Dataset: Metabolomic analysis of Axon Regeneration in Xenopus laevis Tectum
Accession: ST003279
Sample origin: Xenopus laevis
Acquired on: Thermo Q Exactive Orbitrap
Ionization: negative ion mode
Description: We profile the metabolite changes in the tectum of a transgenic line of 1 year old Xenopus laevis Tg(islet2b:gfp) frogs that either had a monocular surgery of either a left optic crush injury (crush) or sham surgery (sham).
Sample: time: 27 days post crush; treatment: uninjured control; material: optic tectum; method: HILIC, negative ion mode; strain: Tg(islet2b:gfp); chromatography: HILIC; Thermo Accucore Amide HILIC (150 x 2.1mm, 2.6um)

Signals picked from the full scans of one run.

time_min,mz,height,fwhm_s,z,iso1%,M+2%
0.48,308.770,4.3e3,14,-,-,-
0.48,98.948,4.1e3,14,-,-,-
0.48,102.901,4.1e3,26,-,-,-
0.48,146.907,4.1e3,18,-,-,-
0.50,177.865,4.5e4,4,-,-,-
0.50,68.994,4.4e4,14,-,-,-
0.50,144.893,1.7e4,15,-,-,-
0.50,171.831,1.6e4,31,-,-,-
0.50,181.860,1.6e4,5,-,-,-
0.50,98.906,1.5e4,17,-,-,-
0.50,194.855,1.1e4,24,-,-,-
0.50,173.828,9.4e3,7,-,-,-
0.50,312.973,9.3e3,14,-,-,-
0.50,200.871,8.7e3,9,-,-,-
0.50,87.732,8.5e3,4,-,-,-
0.50,139.896,8.1e3,12,-,-,-
0.50,196.852,7.5e3,4,-,-,-
0.50,259.001,7.2e3,16,-,-,-
0.50,245.853,6.5e3,6,-,-,-
0.50,247.850,5.5e3,6,-,-,-
0.50,94.964,5.1e3,4,-,-,-
0.50,337.081,4.8e3,22,-,-,-
0.50,191.889,4.6e3,4,-,-,-
0.50,87.733,4.5e3,6,-,-,-
0.50,789.552,3.9e3,14,-,-,-
0.50,167.900,3.8e3,12,-,-,-
0.50,226.978,3.7e3,17,-,-,-
0.53,93.007,2.8e4,6,-,-,-
0.53,91.004,2.2e4,8,-,-,-
0.53,84.950,7.3e3,12,-,-,-
0.53,257.053,3.4e3,23,-,-,-
0.55,208.987,1.3e4,16,-,-,-
0.55,246.805,9.2e3,16,-,-,-
0.55,87.730,5.4e3,5,-,-,-
0.59,187.860,6.6e4,10,-,-,-
0.59,82.953,1.8e4,7,-,-,-
0.60,164.004,4.8e4,8,-,-,-
0.60,186.103,3.5e4,6,-,-,-
0.60,178.880,1.7e4,9,-,-,-
0.60,172.083,1.0e4,4,-,-,-
0.60,174.094,1.0e4,10,-,-,-
0.60,181.860,7.4e3,12,-,-,-
0.60,246.125,6.3e3,16,-,-,-
0.60,362.970,6.0e3,15,-,-,-
0.60,127.896,4.7e3,29,-,-,-
0.60,318.087,4.3e3,10,-,-,-
0.60,229.791,4.2e3,20,-,-,-
0.60,209.004,4.1e3,13,-,-,-
0.60,130.991,3.8e3,16,-,-,-
0.60,288.088,3.8e3,16,-,-,-
0.62,137.008,3.0e4,4,-,-,-
0.62,298.943,2.4e4,16,-,-,-
0.62,121.912,4.3e3,30,-,-,-
0.62,789.534,3.4e3,10,-,-,-
0.64,172.092,5.6e3,7,-,-,-
0.66,186.103,2.8e4,4,-,-,-
0.66,173.084,1.5e4,4,-,-,-
0.66,189.892,4.2e3,18,-,-,-
0.67,138.005,2.3e4,10,-,-,-
0.69,190.928,3.1e4,7,-,-,-
0.69,158.846,1.6e4,4,-,-,-
0.69,467.716,5.4e3,8,-,-,-
0.69,992.515,3.5e3,9,-,-,-
0.73,195.804,5.8e3,10,-,-,-
0.76,164.004,4.8e4,7,-,-,-
0.76,107.993,4.3e4,8,-,-,-
0.76,68.994,3.4e4,6,-,-,-
0.76,102.956,2.0e4,4,-,-,-
0.76,135.970,1.9e4,14,-,-,-
0.76,87.002,1.6e4,5,-,-,-
0.76,197.802,1.2e4,8,-,-,-
0.76,92.927,1.1e4,5,-,-,-
0.76,169.873,9.8e3,8,-,-,-
0.76,118.013,9.7e3,9,-,-,-
0.76,192.928,8.9e3,8,-,-,-
0.76,152.925,7.6e3,7,-,-,-
0.76,105.018,5.8e3,10,-,-,-
0.76,197.800,5.1e3,9,-,-,-
0.76,94.924,4.9e3,10,-,-,-
0.76,224.077,4.8e3,34,-,-,-
0.76,162.835,4.5e3,16,-,-,-
0.76,86.006,3.9e3,9,-,-,-
0.76,160.837,3.9e3,3,-,-,-
0.76,219.090,3.8e3,10,-,-,-
0.78,219.097,3.0e4,8,-,-,-
0.78,144.991,2.3e4,12,-,-,-
0.78,148.952,1.3e4,15,-,-,-
0.78,437.688,1.2e4,7,-,-,-
0.78,445.676,8.3e3,10,-,-,-
0.78,182.988,4.3e3,5,-,-,-
0.80,196.811,6.4e4,8,-,-,-
0.80,138.859,6.1e4,14,-,-,-
0.80,189.858,5.2e4,6,-,-,-
0.80,148.006,5.0e4,21,-,-,-
0.80,191.000,4.5e4,5,-,-,-
0.80,158.846,4.5e4,10,-,-,-
0.80,186.103,4.3e4,5,-,-,-
0.80,214.135,4.1e4,5,-,-,-
0.80,180.972,3.7e4,7,-,-,-
0.80,200.119,3.3e4,8,-,-,-
